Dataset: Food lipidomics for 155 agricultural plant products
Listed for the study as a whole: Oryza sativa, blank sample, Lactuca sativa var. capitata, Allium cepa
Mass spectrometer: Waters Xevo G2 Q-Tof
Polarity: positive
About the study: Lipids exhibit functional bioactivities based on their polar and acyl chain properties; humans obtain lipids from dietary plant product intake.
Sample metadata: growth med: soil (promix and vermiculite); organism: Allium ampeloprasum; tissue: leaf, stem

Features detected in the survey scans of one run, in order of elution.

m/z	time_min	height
801.518	2.17	3.9e2
827.519	2.17	3.8e2
533.380	2.17	3.8e2
822.508	2.17	3.4e2
839.531	2.18	1.4e3
717.420	2.18	1.3e3
1156.283	2.18	4.4e2
856.546	2.18	4.0e2
639.434	2.18	2.8e2
569.398	2.19	1.3e3
838.535	2.19	1.2e3
845.498	2.19	7.1e2
377.277	2.19	3.0e2
846.558	2.20	4.5e2
707.433	2.21	3.8e2
807.499	2.21	3.2e2
581.394	2.21	2.7e2
704.484	2.22	1.3e3
263.237	2.22	1.0e3
337.273	2.22	8.6e2
634.404	2.22	6.0e2
147.933	2.22	5.6e2
245.228	2.22	4.7e2
583.423	2.23	4.4e2
118.088	2.23	2.7e2
705.504	2.25	6.0e2
758.512	2.25	5.9e2
585.438	2.25	2.8e2
355.283	2.26	1.0e3
170.127	2.26	5.5e2
839.543	2.26	3.5e2
694.450	2.26	3.2e2
264.243	2.26	3.0e2
185.117	2.27	9.7e2
758.468	2.27	8.1e2
689.492	2.27	3.1e2
149.023	2.29	6.0e2
857.508	2.29	6.0e2
788.523	2.29	4.3e2
646.465	2.30	1.3e3
